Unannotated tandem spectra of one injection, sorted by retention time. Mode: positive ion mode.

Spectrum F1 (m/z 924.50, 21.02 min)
627.5366 = 1.000,
628.5360 = 0.573,
629.5399 = 0.401,
723.5447 = 0.381,
739.5145 = 0.464,
740.5139 = 0.365,
901.5490 = 0.609,
902.5938 = 0.350,
903.5472 = 0.413,
905.4830 = 0.349,
908.5989 = 0.384,
914.6119 = 0.504,
915.6076 = 0.352,
922.4987 = 0.363

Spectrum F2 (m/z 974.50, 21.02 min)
533.3663 = 0.441,
543.2888 = 0.638,
739.5120 = 0.533,
740.5279 = 0.416,
940.5524 = 0.431,
954.5914 = 0.404,
955.6200 = 0.537,
957.5636 = 0.673,
963.4954 = 0.524,
964.6692 = 0.456,
965.5333 = 0.489,
965.7075 = 1.000,
967.6287 = 0.407,
969.0921 = 0.606

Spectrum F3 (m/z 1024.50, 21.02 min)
549.3602 = 0.246,
571.3486 = 0.252,
739.5177 = 1.000,
740.5184 = 0.369,
1002.5448 = 0.279,
1003.6149 = 0.235,
1005.5941 = 0.333,
1006.6900 = 0.312,
1009.5947 = 0.440,
1011.5880 = 0.227,
1015.6392 = 0.484,
1017.6737 = 0.237,
1020.6716 = 0.292,
1021.5701 = 0.303

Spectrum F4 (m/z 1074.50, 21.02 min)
615.3477 = 0.320,
739.5220 = 0.875,
740.5275 = 0.427,
741.5552 = 0.405,
1051.6780 = 0.406,
1053.6173 = 0.555,
1057.6532 = 0.376,
1061.6458 = 0.362,
1063.7198 = 0.346,
1065.1998 = 0.331,
1067.6328 = 1.000,
1068.6864 = 0.409,
1069.6492 = 0.438,
1070.7949 = 0.377

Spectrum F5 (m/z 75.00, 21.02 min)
50.0166 = 0.032,
51.0227 = 0.045,
53.0023 = 0.124,
53.0386 = 0.049,
55.0545 = 0.033,
58.0294 = 0.030,
59.0501 = 1.000,
60.0461 = 0.079,
60.0807 = 0.031,
61.0307 = 0.082,
65.0392 = 0.032,
69.0463 = 0.119,
70.0635 = 0.071

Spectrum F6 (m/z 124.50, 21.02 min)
58.0664 = 0.278,
59.0497 = 0.909,
65.0387 = 0.630,
72.0822 = 0.208,
73.0650 = 0.467,
77.0377 = 0.260,
91.0554 = 0.217,
93.0567 = 0.183,
103.0510 = 0.189,
114.0898 = 0.199,
118.0869 = 1.000,
119.0899 = 0.166,
121.0289 = 0.332,
122.0965 = 0.249

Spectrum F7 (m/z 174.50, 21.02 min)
73.0649 = 0.172,
79.0548 = 0.118,
93.0677 = 0.130,
135.0417 = 0.204,
135.1017 = 0.171,
149.0234 = 0.535,
150.0277 = 0.122,
152.1423 = 0.121,
157.0853 = 0.154,
158.0987 = 0.185,
158.1529 = 1.000,
159.1562 = 0.141,
163.0378 = 0.160,
170.0947 = 0.163

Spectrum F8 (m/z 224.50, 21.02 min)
121.1011 = 0.144,
130.0723 = 0.139,
131.0824 = 0.190,
141.0005 = 0.153,
145.0990 = 0.289,
149.0221 = 0.821,
159.0634 = 0.241,
169.0940 = 0.167,
205.1572 = 1.000,
206.1603 = 0.173,
207.1692 = 0.204,
217.1055 = 0.157,
219.1725 = 0.220,
220.1824 = 0.257

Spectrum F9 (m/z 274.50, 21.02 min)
57.0697 = 0.036,
121.0302 = 0.038,
149.0239 = 1.000,
150.0272 = 0.141,
205.0875 = 0.058,
256.2977 = 0.052,
263.2366 = 0.038,
270.2806 = 0.059

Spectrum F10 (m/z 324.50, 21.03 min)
69.0693 = 0.535,
98.9845 = 0.376,
112.8954 = 0.399,
147.0817 = 0.416,
151.1036 = 0.607,
253.2174 = 0.530,
263.2462 = 0.500,
289.2769 = 0.439,
295.2660 = 0.385,
304.3033 = 1.000,
315.2497 = 0.396,
317.1178 = 0.601,
319.2783 = 0.753,
321.2889 = 0.436

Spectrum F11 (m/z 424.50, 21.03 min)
129.0161 = 0.290,
185.0805 = 0.375,
377.3119 = 0.495,
387.3167 = 0.601,
389.3286 = 0.388,
401.3041 = 0.346,
403.3251 = 0.429,
405.3323 = 0.756,
407.3286 = 0.387,
413.3036 = 1.000,
414.3090 = 0.367,
415.2793 = 0.712,
415.3508 = 0.381,
421.3406 = 0.314

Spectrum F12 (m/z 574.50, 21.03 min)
279.2323 = 0.554,
550.6344 = 0.609,
551.3598 = 0.462,
555.3473 = 0.319,
557.3746 = 0.521,
557.4545 = 0.311,
558.3763 = 0.307,
559.4738 = 1.000,
560.4725 = 0.434,
561.4858 = 0.588,
562.4254 = 0.462,
563.4248 = 0.355,
569.3181 = 0.362,
571.3441 = 0.392

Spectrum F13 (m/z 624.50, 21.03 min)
355.0713 = 0.503,
603.4070 = 0.537,
605.4211 = 0.434,
610.1813 = 0.837,
611.1833 = 0.507,
611.3522 = 0.485,
613.4249 = 0.420,
614.4854 = 0.990,
615.4487 = 1.000,
616.4418 = 0.500,
617.4563 = 0.814,
618.4575 = 0.460,
619.4809 = 0.684,
620.4720 = 0.422

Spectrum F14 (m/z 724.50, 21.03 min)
184.0715 = 0.760,
185.0758 = 0.109,
540.4769 = 0.036,
664.4675 = 0.063,
680.4398 = 0.142,
681.4449 = 0.063,
683.5458 = 0.038,
701.5570 = 1.000,
702.5601 = 0.718,
703.5619 = 0.313,
704.5670 = 0.087,
711.4946 = 0.044,
713.4941 = 0.051,
714.5023 = 0.033

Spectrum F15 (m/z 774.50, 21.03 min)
184.0732 = 0.358,
723.5448 = 0.194,
751.5519 = 0.194,
752.5258 = 0.191,
754.5247 = 0.195,
758.2275 = 0.232,
758.5525 = 0.214,
760.2261 = 0.186,
764.5449 = 0.174,
767.4948 = 1.000,
768.5064 = 0.397,
769.5001 = 0.231,
770.5189 = 0.194,
772.5778 = 0.187

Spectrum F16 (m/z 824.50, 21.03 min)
184.0737 = 0.508,
309.2795 = 0.383,
739.5167 = 0.877,
740.5189 = 0.415,
802.5985 = 0.496,
803.5783 = 0.460,
804.5445 = 0.591,
805.0400 = 0.360,
805.5358 = 0.354,
811.5284 = 1.000,
812.5290 = 0.536,
815.5414 = 0.362,
817.6342 = 0.471,
819.5942 = 0.341

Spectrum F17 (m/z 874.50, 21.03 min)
599.5066 = 1.000,
600.5049 = 0.501,
603.5303 = 0.361,
627.5354 = 0.455,
739.5148 = 0.635,
740.5046 = 0.271,
854.5410 = 0.298,
855.5435 = 0.323,
856.5394 = 0.385,
857.5517 = 0.297,
859.5208 = 0.311,
862.0613 = 0.260,
865.6123 = 0.318,
870.5453 = 0.428

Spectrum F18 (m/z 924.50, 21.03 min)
625.5135 = 0.289,
627.5356 = 1.000,
628.5358 = 0.290,
739.5139 = 0.514,
887.5677 = 0.301,
888.5591 = 0.353,
901.5248 = 0.382,
902.5110 = 0.344,
906.2690 = 0.275,
907.2654 = 0.285,
909.5402 = 0.321,
914.5588 = 0.304,
921.5084 = 0.395,
922.6617 = 0.269

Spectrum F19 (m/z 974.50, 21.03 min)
513.2999 = 0.365,
515.2534 = 0.326,
543.2857 = 0.324,
739.5114 = 0.565,
740.5192 = 0.345,
952.5988 = 0.509,
954.5887 = 0.472,
956.6053 = 0.443,
964.7346 = 1.000,
965.5440 = 0.420,
965.6813 = 0.486,
966.6956 = 0.552,
967.7002 = 0.343,
969.5756 = 0.396

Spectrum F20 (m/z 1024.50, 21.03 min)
739.5187 = 1.000,
740.5235 = 0.284,
1002.7025 = 0.390,
1003.6618 = 0.463,
1007.6441 = 0.318,
1008.5738 = 0.295,
1009.6435 = 0.391,
1011.0189 = 0.307,
1011.6426 = 0.614,
1017.6380 = 0.456,
1018.6165 = 0.393,
1020.6287 = 0.321,
1021.2555 = 0.371,
1022.6832 = 0.392

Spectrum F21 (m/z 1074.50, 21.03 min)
617.3264 = 0.362,
739.5129 = 0.696,
740.5106 = 0.327,
1053.5276 = 0.448,
1053.8317 = 0.324,
1055.5330 = 0.339,
1057.6362 = 0.364,
1059.7125 = 0.427,
1062.6121 = 0.278,
1066.6508 = 0.264,
1067.6519 = 1.000,
1068.6621 = 0.696,
1069.6689 = 0.696,
1070.7170 = 0.303

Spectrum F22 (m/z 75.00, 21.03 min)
51.0251 = 0.043,
53.0011 = 0.175,
53.0388 = 0.046,
55.0529 = 0.044,
56.0471 = 0.036,
59.0480 = 1.000,
60.0464 = 0.084,
61.0296 = 0.116,
65.0372 = 0.031,
69.0423 = 0.099,
70.0622 = 0.045

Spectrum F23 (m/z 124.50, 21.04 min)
58.0638 = 0.214,
59.0483 = 1.000,
65.0380 = 0.405,
72.0825 = 0.224,
73.0644 = 0.493,
77.0367 = 0.161,
91.0514 = 0.121,
93.0529 = 0.164,
108.0796 = 0.222,
118.0842 = 0.970,
119.0904 = 0.162,
121.0280 = 0.230,
121.0842 = 0.120,
122.0917 = 0.222

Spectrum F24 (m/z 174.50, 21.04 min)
59.0483 = 0.116,
73.0640 = 0.157,
77.0374 = 0.100,
102.0902 = 0.140,
121.0279 = 0.094,
135.0404 = 0.102,
135.1015 = 0.166,
149.0216 = 0.434,
157.0791 = 0.101,
158.0993 = 0.096,
158.1528 = 1.000,
162.1120 = 0.203,
163.0382 = 0.162,
163.1258 = 0.089

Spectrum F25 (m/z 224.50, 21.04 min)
121.0282 = 0.142,
129.0687 = 0.163,
131.0856 = 0.169,
145.1031 = 0.250,
149.0230 = 0.870,
155.0656 = 0.149,
159.0647 = 0.271,
177.0530 = 0.172,
177.1261 = 0.179,
205.1591 = 1.000,
207.1751 = 0.153,
217.1071 = 0.194,
219.1753 = 0.353,
220.1810 = 0.391

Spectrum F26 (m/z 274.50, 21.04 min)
57.0696 = 0.032,
121.0278 = 0.039,
149.0227 = 1.000,
150.0260 = 0.214,
205.0864 = 0.066,
256.3018 = 0.053,
270.2786 = 0.041

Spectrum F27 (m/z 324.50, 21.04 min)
107.0769 = 0.527,
112.8974 = 0.465,
133.0946 = 0.591,
147.0801 = 0.434,
253.2197 = 0.549,
263.2369 = 0.701,
287.2258 = 0.495,
289.2779 = 0.538,
301.1436 = 0.689,
304.3008 = 1.000,
307.2542 = 0.505,
311.2603 = 0.496,
317.1196 = 0.482,
319.2847 = 0.659

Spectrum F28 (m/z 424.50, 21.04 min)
129.0179 = 0.390,
185.0814 = 0.472,
273.0693 = 0.509,
357.2760 = 0.383,
377.3296 = 0.407,
387.3190 = 1.000,
389.3312 = 0.476,
403.3337 = 0.429,
405.3332 = 0.946,
413.2238 = 0.470,
413.3064 = 0.967,
415.2901 = 0.777,
415.3453 = 0.384,
421.3415 = 0.584

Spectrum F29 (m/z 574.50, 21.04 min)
279.2316 = 0.513,
550.3624 = 0.375,
550.6258 = 0.568,
551.3638 = 0.668,
552.3604 = 0.370,
557.3695 = 0.575,
559.4697 = 1.000,
560.4742 = 0.561,
561.3366 = 0.362,
561.4861 = 0.498,
563.3127 = 0.406,
563.4289 = 0.349,
570.4539 = 0.398,
571.3303 = 0.521

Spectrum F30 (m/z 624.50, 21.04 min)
355.0688 = 0.522,
603.4113 = 0.475,
605.4241 = 0.479,
610.1884 = 0.858,
611.1818 = 0.499,
611.3486 = 0.426,
612.1852 = 0.448,
614.4792 = 1.000,
615.4573 = 0.914,
616.4489 = 0.385,
617.4503 = 0.746,
618.4567 = 0.432,
619.4711 = 0.913,
621.4390 = 0.410

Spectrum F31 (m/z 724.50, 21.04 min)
184.0736 = 0.812,
185.0767 = 0.096,
540.4737 = 0.041,
664.4670 = 0.069,
680.4432 = 0.126,
681.4441 = 0.067,
701.4049 = 0.033,
701.5621 = 1.000,
702.5647 = 0.705,
703.5672 = 0.281,
704.5688 = 0.089,
711.4895 = 0.044,
713.5054 = 0.050

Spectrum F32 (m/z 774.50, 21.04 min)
184.0750 = 0.507,
750.5849 = 0.307,
751.5594 = 0.248,
752.5391 = 0.249,
753.5140 = 0.294,
758.2236 = 0.373,
758.5822 = 0.300,
759.5741 = 0.231,
760.2271 = 0.250,
760.5030 = 0.322,
762.5635 = 0.259,
767.4966 = 1.000,
768.4940 = 0.523,
770.5187 = 0.333

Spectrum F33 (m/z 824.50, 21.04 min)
184.0743 = 0.561,
309.2801 = 0.454,
739.5084 = 0.755,
802.5999 = 0.444,
804.5513 = 0.841,
805.5521 = 0.403,
810.5395 = 0.432,
811.5142 = 1.000,
812.5372 = 0.789,
813.5464 = 0.559,
814.5690 = 0.384,
815.7038 = 0.553,
816.5692 = 0.349,
819.5389 = 0.355

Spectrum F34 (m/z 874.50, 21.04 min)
599.4951 = 1.000,
603.5298 = 0.325,
627.5367 = 0.356,
739.5094 = 0.560,
855.5510 = 0.602,
856.5510 = 0.501,
857.4374 = 0.251,
857.5787 = 0.443,
859.5401 = 0.381,
862.5584 = 0.615,
866.5255 = 0.626,
870.5734 = 0.455,
871.4040 = 0.361,
871.5762 = 0.462

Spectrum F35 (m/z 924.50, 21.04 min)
627.5381 = 1.000,
628.5292 = 0.418,
739.5187 = 0.783,
796.3151 = 0.384,
901.5016 = 0.477,
902.5140 = 0.554,
903.4686 = 0.432,
905.5156 = 0.762,
907.6329 = 0.467,
908.2544 = 0.388,
909.5363 = 0.689,
910.5423 = 0.468,
916.6031 = 0.636,
922.0229 = 0.402

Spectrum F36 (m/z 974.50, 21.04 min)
739.5241 = 1.000,
951.5081 = 0.610,
952.4664 = 0.760,
955.6353 = 0.699,
957.5427 = 0.849,
959.1004 = 0.607,
959.6538 = 0.656,
961.7570 = 0.608,
963.4683 = 0.787,
964.5059 = 0.615,
964.7220 = 0.790,
966.7036 = 0.658,
969.6374 = 0.723,
972.6653 = 0.967

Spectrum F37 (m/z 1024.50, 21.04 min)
569.3002 = 0.484,
739.5142 = 1.000,
740.5189 = 0.628,
1008.6619 = 0.552,
1011.6144 = 0.495,
1012.6546 = 0.419,
1013.6721 = 0.539,
1014.7134 = 0.405,
1016.6742 = 0.419,
1017.5844 = 0.449,
1018.6631 = 0.358,
1019.5336 = 0.330,
1020.7640 = 0.332,
1022.4316 = 0.331

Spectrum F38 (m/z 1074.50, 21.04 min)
739.5082 = 0.857,
740.5183 = 0.355,
1053.5514 = 0.330,
1053.6522 = 0.272,
1057.6595 = 0.723,
1058.6522 = 0.285,
1059.6609 = 0.378,
1061.3977 = 0.284,
1062.6831 = 0.353,
1063.6007 = 0.427,
1066.5573 = 0.322,
1067.6390 = 1.000,
1068.6425 = 0.857,
1069.6571 = 0.381

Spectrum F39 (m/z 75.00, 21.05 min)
51.0235 = 0.061,
53.0022 = 0.167,
53.0385 = 0.110,
55.0551 = 0.044,
56.0492 = 0.064,
59.0485 = 1.000,
60.0451 = 0.094,
60.0806 = 0.042,
61.0289 = 0.079,
65.0376 = 0.038,
67.0536 = 0.031,
69.0447 = 0.081,
70.0644 = 0.082,
72.0446 = 0.045

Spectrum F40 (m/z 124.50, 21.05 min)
58.0643 = 0.354,
59.0481 = 1.000,
65.0375 = 0.481,
72.0799 = 0.222,
73.0635 = 0.377,
79.0533 = 0.173,
91.0507 = 0.260,
93.0571 = 0.184,
107.0707 = 0.172,
108.0779 = 0.177,
114.0891 = 0.242,
118.0852 = 0.607,
121.0270 = 0.219,
122.0939 = 0.236

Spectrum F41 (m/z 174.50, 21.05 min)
57.0711 = 0.106,
73.0656 = 0.137,
102.0916 = 0.115,
117.0680 = 0.128,
135.0455 = 0.169,
149.0249 = 0.507,
152.1437 = 0.157,
153.1295 = 0.108,
158.1032 = 0.136,
158.1546 = 1.000,
159.0896 = 0.120,
159.1595 = 0.127,
161.1073 = 0.180,
163.1237 = 0.130

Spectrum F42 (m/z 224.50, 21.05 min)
69.0706 = 0.149,
73.0650 = 0.140,
81.0699 = 0.141,
119.0855 = 0.207,
121.0309 = 0.143,
129.0671 = 0.150,
141.0034 = 0.168,
145.1025 = 0.313,
149.0245 = 1.000,
159.0661 = 0.342,
175.1481 = 0.143,
205.1594 = 0.924,
217.1075 = 0.159,
220.1847 = 0.288

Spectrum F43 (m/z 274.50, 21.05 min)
57.0701 = 0.032,
121.0287 = 0.035,
149.0230 = 1.000,
150.0264 = 0.136,
205.0874 = 0.063,
256.2996 = 0.049,
270.2777 = 0.046

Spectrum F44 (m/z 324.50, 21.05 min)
147.0807 = 0.598,
151.0990 = 0.726,
251.0444 = 0.490,
253.2169 = 0.650,
263.2397 = 0.650,
277.2210 = 0.436,
289.2726 = 0.490,
295.2626 = 0.706,
301.1420 = 0.481,
304.3005 = 1.000,
309.2377 = 0.542,
313.2465 = 0.562,
317.1145 = 0.549,
319.2653 = 0.578

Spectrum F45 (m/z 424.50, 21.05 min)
185.0812 = 0.333,
273.0699 = 0.398,
357.2776 = 0.480,
375.2949 = 0.521,
377.3238 = 0.421,
387.3227 = 0.615,
389.3376 = 0.351,
403.3169 = 0.571,
405.3355 = 0.899,
406.3410 = 0.290,
413.2216 = 0.779,
413.3042 = 0.804,
415.2772 = 1.000,
421.3443 = 0.420

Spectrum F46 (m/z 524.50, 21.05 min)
281.0508 = 0.477,
491.3739 = 0.482,
493.3896 = 0.735,
501.3950 = 0.441,
503.3190 = 0.754,
504.3228 = 0.379,
505.3338 = 1.000,
507.3582 = 0.697,
509.3768 = 0.797,
510.3840 = 0.469,
511.3985 = 0.409,
513.3536 = 0.388,
519.3973 = 0.469,
521.3289 = 0.369

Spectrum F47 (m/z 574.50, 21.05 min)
279.2309 = 0.516,
550.6270 = 0.625,
551.3651 = 0.412,
553.3735 = 0.438,
557.3681 = 0.478,
559.4688 = 1.000,
560.4791 = 0.430,
561.3365 = 0.429,
561.4807 = 0.445,
562.4214 = 0.432,
563.4193 = 0.381,
569.3000 = 0.443,
570.4571 = 0.363,
571.3290 = 0.500

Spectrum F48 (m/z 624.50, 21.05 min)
355.0712 = 0.550,
415.2523 = 0.375,
603.4095 = 0.487,
607.4358 = 0.548,
610.1848 = 0.743,
611.1809 = 0.531,
611.3409 = 0.475,
614.4821 = 1.000,
615.4547 = 0.863,
616.4445 = 0.431,
617.4537 = 0.540,
619.4549 = 0.888,
620.4655 = 0.524,
621.4028 = 0.372

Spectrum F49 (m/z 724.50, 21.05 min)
184.0736 = 0.781,
185.0769 = 0.086,
540.4725 = 0.046,
664.4661 = 0.081,
665.4659 = 0.040,
680.4425 = 0.150,
681.4470 = 0.062,
682.4460 = 0.040,
701.5593 = 1.000,
702.5595 = 0.673,
703.5655 = 0.256,
704.5655 = 0.074,
711.4816 = 0.053,
713.4962 = 0.057

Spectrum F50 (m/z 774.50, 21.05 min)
184.0748 = 0.482,
309.2790 = 0.242,
723.5490 = 0.280,
751.5672 = 0.285,
758.2343 = 0.358,
758.5759 = 0.374,
759.2222 = 0.259,
759.5896 = 0.271,
760.5099 = 0.273,
760.5874 = 0.219,
767.4933 = 1.000,
768.5099 = 0.369,
770.4949 = 0.221,
772.4419 = 0.281

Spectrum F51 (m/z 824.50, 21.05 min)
184.0736 = 0.598,
309.2807 = 0.347,
739.5234 = 0.548,
802.6149 = 0.346,
803.5995 = 0.581,
804.5474 = 0.377,
805.0310 = 0.525,
805.5541 = 0.450,
810.5524 = 0.428,
811.5259 = 1.000,
812.5466 = 0.608,
813.4954 = 0.522,
816.5988 = 0.337,
817.5732 = 0.361

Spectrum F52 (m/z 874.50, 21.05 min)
599.5068 = 1.000,
600.5018 = 0.445,
603.5309 = 0.495,
627.5397 = 0.432,
739.5113 = 0.408,
740.5064 = 0.306,
850.5435 = 0.354,
855.5519 = 0.581,
859.5570 = 0.375,
860.5333 = 0.459,
862.5494 = 0.351,
863.5027 = 0.329,
866.5181 = 0.474,
868.5646 = 0.279

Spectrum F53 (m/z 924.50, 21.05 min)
627.5313 = 1.000,
628.5394 = 0.383,
739.5124 = 0.454,
740.5279 = 0.296,
887.5782 = 0.305,
901.5334 = 0.334,
902.6086 = 0.234,
904.5900 = 0.254,
906.5947 = 0.348,
907.2887 = 0.261,
909.5499 = 0.483,
910.5690 = 0.262,
914.6010 = 0.269,
918.5620 = 0.227

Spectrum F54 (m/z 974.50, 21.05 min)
525.3000 = 0.356,
739.5179 = 1.000,
740.5165 = 0.365,
953.5915 = 0.479,
955.6221 = 0.444,
956.6539 = 0.312,
957.5721 = 0.458,
958.5240 = 0.312,
963.4892 = 0.584,
964.5039 = 0.394,
964.7393 = 0.337,
965.6897 = 0.584,
968.5749 = 0.315,
971.5624 = 0.470

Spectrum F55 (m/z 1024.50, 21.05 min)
547.3384 = 0.280,
549.3573 = 0.522,
573.3316 = 0.286,
587.3022 = 0.309,
739.5179 = 1.000,
740.5066 = 0.379,
1000.6412 = 0.267,
1003.6146 = 0.415,
1004.5836 = 0.513,
1004.7502 = 0.305,
1005.5181 = 0.391,
1013.5191 = 0.344,
1014.6682 = 0.269,
1018.4707 = 0.343

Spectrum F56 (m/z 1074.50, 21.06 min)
739.5121 = 0.820,
740.5214 = 0.409,
1050.6753 = 0.417,
1051.6304 = 0.749,
1053.6418 = 0.452,
1056.6989 = 0.589,
1057.6510 = 0.647,
1059.6804 = 0.928,
1067.5919 = 0.419,
1067.6548 = 0.738,
1068.6359 = 0.633,
1068.7250 = 0.491,
1069.6295 = 1.000,
1071.6158 = 0.441

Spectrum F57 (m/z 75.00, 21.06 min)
53.0022 = 0.154,
53.0397 = 0.047,
55.0521 = 0.034,
56.0475 = 0.044,
59.0500 = 1.000,
60.0527 = 0.080,
61.0326 = 0.108,
69.0427 = 0.106,
70.0661 = 0.034,
72.0797 = 0.051

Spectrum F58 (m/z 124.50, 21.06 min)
58.0647 = 0.205,
59.0483 = 1.000,
65.0377 = 0.396,
72.0805 = 0.263,
73.0629 = 0.303,
77.0376 = 0.267,
80.0494 = 0.128,
93.0564 = 0.172,
107.0759 = 0.148,
109.0090 = 0.126,
114.0867 = 0.243,
118.0846 = 0.636,
121.0267 = 0.251,
122.0932 = 0.184

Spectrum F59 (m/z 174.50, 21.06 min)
57.0707 = 0.135,
73.0648 = 0.136,
91.0536 = 0.101,
105.0690 = 0.108,
121.0304 = 0.103,
135.0448 = 0.163,
135.1110 = 0.149,
149.0242 = 0.429,
158.0964 = 0.105,
158.1560 = 1.000,
159.1578 = 0.117,
162.1154 = 0.137,
163.0381 = 0.115,
171.1469 = 0.102

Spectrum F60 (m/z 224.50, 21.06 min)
93.0694 = 0.151,
95.0853 = 0.176,
129.0725 = 0.154,
145.1027 = 0.160,
149.0238 = 0.945,
159.0692 = 0.271,
177.0553 = 0.158,
177.1285 = 0.177,
205.1596 = 1.000,
206.1625 = 0.228,
214.0912 = 0.164,
217.1071 = 0.247,
219.1742 = 0.228,
220.1832 = 0.472

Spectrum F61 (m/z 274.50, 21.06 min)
57.0691 = 0.034,
121.0273 = 0.042,
149.0223 = 1.000,
150.0263 = 0.098,
205.0850 = 0.071,
256.2979 = 0.056,
263.2372 = 0.031

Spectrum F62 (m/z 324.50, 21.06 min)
133.0959 = 0.644,
147.0805 = 0.600,
151.0980 = 0.977,
253.2159 = 0.664,
263.2344 = 0.575,
277.2181 = 0.646,
289.2751 = 0.602,
295.2646 = 0.791,
304.2980 = 0.939,
305.1302 = 1.000,
309.2419 = 0.794,
311.2417 = 0.595,
317.1139 = 0.580,
319.2778 = 0.631

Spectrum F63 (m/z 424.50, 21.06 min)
185.0807 = 0.407,
273.0666 = 0.486,
357.2812 = 0.553,
375.2904 = 0.443,
387.3208 = 0.592,
401.3137 = 0.401,
403.3263 = 0.557,
405.3365 = 0.797,
407.3319 = 0.395,
413.2239 = 0.961,
413.3065 = 0.624,
415.2872 = 1.000,
416.2897 = 0.378,
421.3417 = 0.496

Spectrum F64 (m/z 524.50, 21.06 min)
281.0497 = 0.615,
473.3551 = 0.375,
475.3842 = 0.517,
491.3721 = 0.475,
493.3871 = 0.721,
501.3907 = 0.586,
503.3125 = 0.731,
505.3283 = 0.978,
506.3339 = 0.388,
507.3552 = 0.855,
509.3747 = 1.000,
511.3953 = 0.443,
515.3694 = 0.417,
519.4001 = 0.422

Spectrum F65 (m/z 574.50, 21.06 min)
279.2310 = 0.663,
550.6279 = 0.661,
551.3569 = 0.819,
555.3512 = 0.477,
557.3688 = 0.722,
557.4523 = 0.465,
559.3925 = 0.536,
559.4687 = 1.000,
560.4742 = 0.451,
561.4818 = 0.618,
562.4189 = 0.629,
569.3011 = 0.452,
570.4476 = 0.633,
571.3356 = 0.644

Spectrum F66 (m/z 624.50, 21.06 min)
355.0717 = 0.515,
415.2531 = 0.378,
603.4183 = 0.474,
605.4241 = 0.463,
607.4368 = 0.415,
610.1857 = 0.626,
611.1874 = 0.490,
614.4805 = 0.967,
615.4517 = 1.000,
616.4551 = 0.402,
617.4594 = 0.472,
619.4767 = 0.721,
620.4724 = 0.432,
621.4127 = 0.393

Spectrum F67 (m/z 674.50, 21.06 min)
184.0744 = 1.000,
459.2826 = 0.090,
651.4245 = 0.093,
653.4397 = 0.182,
654.4385 = 0.083,
655.4316 = 0.081,
657.4402 = 0.080,
658.5121 = 0.415,
659.5090 = 0.181,
661.4108 = 0.107,
663.4409 = 0.215,
664.4589 = 0.089,
665.4366 = 0.107,
671.4210 = 0.070

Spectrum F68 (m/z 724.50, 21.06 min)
184.0727 = 0.822,
185.0766 = 0.118,
540.4742 = 0.046,
664.4637 = 0.075,
665.4732 = 0.035,
680.4406 = 0.155,
681.4438 = 0.082,
683.5469 = 0.035,
701.5580 = 1.000,
702.5605 = 0.720,
703.5626 = 0.277,
704.5669 = 0.074,
711.4844 = 0.057,
713.5007 = 0.048

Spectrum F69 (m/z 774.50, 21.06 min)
184.0715 = 0.482,
751.5487 = 0.331,
752.4971 = 0.225,
753.5206 = 0.217,
757.5240 = 0.221,
758.5759 = 0.303,
759.2228 = 0.354,
759.5736 = 0.251,
760.5396 = 0.441,
761.0043 = 0.242,
767.4929 = 1.000,
768.4950 = 0.555,
770.5233 = 0.257,
772.5401 = 0.288

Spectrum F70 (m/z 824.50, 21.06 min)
184.0729 = 0.691,
309.2775 = 0.622,
739.5083 = 0.706,
800.5815 = 0.475,
802.5899 = 0.805,
803.6105 = 0.593,
804.5328 = 0.520,
805.5504 = 0.524,
810.5474 = 0.520,
811.5041 = 1.000,
812.5408 = 0.645,
813.4856 = 0.618,
814.5582 = 0.685,
816.5999 = 0.546

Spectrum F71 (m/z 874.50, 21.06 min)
599.5056 = 1.000,
600.5107 = 0.498,
603.5294 = 0.426,
604.5375 = 0.223,
627.5386 = 0.232,
739.5154 = 0.455,
854.5995 = 0.487,
855.5418 = 0.337,
856.5605 = 0.367,
859.5336 = 0.452,
861.5224 = 0.260,
869.5529 = 0.231,
870.5534 = 0.420,
871.0409 = 0.244

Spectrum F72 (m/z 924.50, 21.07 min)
627.5382 = 1.000,
628.5479 = 0.436,
739.5243 = 0.436,
740.5155 = 0.430,
887.5728 = 0.282,
901.5215 = 0.434,
903.5624 = 0.544,
906.2442 = 0.439,
909.5632 = 0.451,
910.5993 = 0.356,
911.5743 = 0.277,
913.4398 = 0.285,
914.6016 = 0.325,
922.5684 = 0.279

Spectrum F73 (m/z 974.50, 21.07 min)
531.3007 = 0.943,
563.3163 = 0.656,
739.5090 = 0.728,
740.5308 = 0.858,
741.5421 = 0.700,
955.6229 = 0.709,
956.1068 = 0.821,
956.5763 = 0.881,
957.4926 = 1.000,
960.5632 = 0.708,
961.5053 = 0.706,
964.4730 = 0.945,
965.6952 = 0.799,
969.6372 = 0.711

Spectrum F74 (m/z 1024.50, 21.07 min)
541.2848 = 0.255,
571.3220 = 0.263,
739.5158 = 1.000,
740.5047 = 0.280,
1001.6453 = 0.260,
1002.6473 = 0.359,
1003.0721 = 0.261,
1005.5521 = 0.283,
1010.6746 = 0.434,
1015.6569 = 0.360,
1017.6488 = 0.230,
1018.6246 = 0.372,
1019.6987 = 0.383,
1020.6286 = 0.230

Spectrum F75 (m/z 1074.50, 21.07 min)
609.3120 = 0.427,
739.5139 = 0.783,
740.5150 = 0.522,
1051.6346 = 0.445,
1054.6340 = 0.383,
1060.8855 = 0.386,
1061.6149 = 0.461,
1062.6896 = 0.386,
1065.6749 = 0.595,
1067.6621 = 1.000,
1068.6326 = 0.820,
1069.5471 = 0.371,
1069.6462 = 0.448,
1070.6648 = 0.432

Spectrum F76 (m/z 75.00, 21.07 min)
51.0268 = 0.031,
53.0032 = 0.141,
53.0406 = 0.046,
58.0651 = 0.047,
59.0504 = 1.000,
60.0498 = 0.092,
60.0805 = 0.032,
61.0321 = 0.135,
65.0401 = 0.031,
69.0453 = 0.095,
70.0667 = 0.059,
71.0666 = 0.036,
73.0640 = 0.055

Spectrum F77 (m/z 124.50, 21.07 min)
58.0659 = 0.478,
59.0498 = 1.000,
59.0727 = 0.145,
65.0390 = 0.488,
72.0828 = 0.241,
73.0653 = 0.595,
92.0501 = 0.150,
93.0574 = 0.189,
107.0711 = 0.213,
108.0837 = 0.357,
118.0883 = 0.841,
121.0300 = 0.291,
121.0918 = 0.135,
122.0968 = 0.260

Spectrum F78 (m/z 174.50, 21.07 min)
57.0704 = 0.148,
73.0651 = 0.150,
91.0551 = 0.117,
93.0652 = 0.145,
102.0919 = 0.185,
135.0452 = 0.153,
135.1010 = 0.163,
149.0237 = 0.567,
149.1187 = 0.110,
158.0964 = 0.216,
158.1549 = 1.000,
162.1126 = 0.119,
165.1355 = 0.121,
170.0964 = 0.113

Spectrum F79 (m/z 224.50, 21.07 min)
69.0689 = 0.131,
119.0841 = 0.199,
121.0986 = 0.132,
145.0994 = 0.153,
149.0215 = 1.000,
159.0637 = 0.287,
163.1486 = 0.153,
177.0534 = 0.129,
205.1584 = 0.883,
206.1620 = 0.161,
217.1057 = 0.143,
217.1957 = 0.136,
219.1750 = 0.219,
220.1812 = 0.421

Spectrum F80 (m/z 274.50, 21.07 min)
121.0273 = 0.040,
149.0219 = 1.000,
150.0245 = 0.166,
205.0850 = 0.063,
256.2991 = 0.046,
270.2788 = 0.041

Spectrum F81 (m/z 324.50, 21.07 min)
95.0844 = 0.632,
107.0745 = 0.646,
121.1013 = 0.661,
139.0005 = 0.818,
147.0790 = 0.631,
151.0970 = 0.714,
157.0125 = 0.719,
253.2155 = 0.816,
304.3018 = 1.000,
309.2366 = 0.609,
311.2529 = 0.763,
315.2307 = 0.613,
317.1172 = 0.594,
319.2775 = 0.835

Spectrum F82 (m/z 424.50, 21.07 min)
185.0806 = 0.576,
273.0677 = 0.651,
333.2811 = 0.503,
357.2766 = 0.652,
375.2910 = 0.664,
387.3174 = 0.568,
403.3221 = 0.361,
405.3354 = 0.598,
407.3395 = 0.404,
413.2262 = 1.000,
413.3064 = 0.568,
414.2288 = 0.370,
415.2782 = 0.738,
421.3398 = 0.366

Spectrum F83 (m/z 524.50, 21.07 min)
281.0518 = 0.559,
475.3850 = 0.674,
491.3727 = 0.643,
493.3876 = 0.911,
501.3921 = 0.594,
503.3140 = 0.909,
505.3296 = 1.000,
507.3599 = 0.838,
509.3258 = 0.471,
509.3800 = 0.595,
515.3663 = 0.463,
517.3782 = 0.426,
519.4023 = 0.596,
521.3228 = 0.445

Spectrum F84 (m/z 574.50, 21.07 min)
279.2326 = 0.548,
550.3588 = 0.270,
550.6257 = 0.462,
551.3726 = 0.383,
555.3516 = 0.306,
557.4509 = 0.312,
559.4703 = 1.000,
560.4750 = 0.438,
561.3067 = 0.276,
561.4835 = 0.483,
562.4183 = 0.381,
569.3025 = 0.444,
570.4550 = 0.475,
571.3380 = 0.440

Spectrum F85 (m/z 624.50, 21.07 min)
355.0705 = 0.397,
415.2537 = 0.298,
603.4137 = 0.421,
607.4379 = 0.380,
610.1835 = 0.569,
611.1874 = 0.418,
611.3551 = 0.344,
614.4836 = 1.000,
615.4617 = 0.823,
616.4381 = 0.314,
617.4602 = 0.705,
618.4580 = 0.313,
619.4650 = 0.763,
620.4488 = 0.449

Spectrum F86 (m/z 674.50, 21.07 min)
184.0720 = 1.000,
459.2762 = 0.067,
651.4496 = 0.063,
653.4330 = 0.144,
654.4395 = 0.054,
655.4042 = 0.079,
657.4308 = 0.063,
658.5088 = 0.282,
659.3787 = 0.060,
659.5159 = 0.122,
661.4192 = 0.072,
663.4410 = 0.124,
664.4525 = 0.060,
665.4296 = 0.082

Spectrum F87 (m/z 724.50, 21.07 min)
184.0716 = 0.793,
185.0753 = 0.135,
540.4689 = 0.031,
664.4603 = 0.062,
665.4733 = 0.034,
680.4410 = 0.124,
681.4401 = 0.058,
701.5571 = 1.000,
702.5596 = 0.690,
703.5604 = 0.269,
704.5615 = 0.087,
711.4808 = 0.046,
713.4973 = 0.047

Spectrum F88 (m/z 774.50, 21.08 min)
184.0731 = 0.481,
309.2806 = 0.169,
723.5471 = 0.204,
751.5720 = 0.204,
758.2332 = 0.265,
758.5657 = 0.228,
759.2275 = 0.175,
759.5677 = 0.242,
760.5088 = 0.202,
761.5776 = 0.235,
767.4879 = 1.000,
768.5000 = 0.471,
769.4916 = 0.290,
770.5198 = 0.173

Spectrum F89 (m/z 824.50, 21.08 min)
184.0725 = 0.853,
309.2773 = 0.688,
739.5069 = 0.955,
800.5612 = 0.528,
802.5883 = 0.847,
803.5469 = 0.588,
804.5527 = 0.943,
805.5361 = 0.690,
811.5253 = 0.618,
812.5338 = 0.996,
813.6060 = 0.559,
814.5386 = 1.000,
816.5767 = 0.627,
817.6088 = 0.755

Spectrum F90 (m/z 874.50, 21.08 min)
599.4985 = 1.000,
600.5029 = 0.497,
603.5362 = 0.538,
604.5270 = 0.336,
627.5284 = 0.352,
739.5066 = 0.565,
740.5316 = 0.264,
852.5123 = 0.248,
855.5460 = 0.365,
856.5724 = 0.313,
859.5298 = 0.388,
860.5539 = 0.307,
866.5192 = 0.273,
870.5531 = 0.414

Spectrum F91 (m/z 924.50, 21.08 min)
491.3240 = 0.181,
627.5383 = 1.000,
628.5426 = 0.390,
739.5286 = 0.222,
740.5231 = 0.222,
887.5675 = 0.197,
902.5707 = 0.212,
904.5544 = 0.199,
909.5485 = 0.186,
912.6107 = 0.204,
913.5541 = 0.196,
914.6127 = 0.186,
920.6049 = 0.182,
922.6747 = 0.187

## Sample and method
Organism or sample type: Homo sapiens
Mass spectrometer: TripleTOF 5600+
Clinical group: NASH with hepatocellular carcinoma
Material: serum
Method: SWATH positive mode
Title: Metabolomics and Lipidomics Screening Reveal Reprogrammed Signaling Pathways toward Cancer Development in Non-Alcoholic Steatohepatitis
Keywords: NASH, HCC, Cancer, Metabolomics
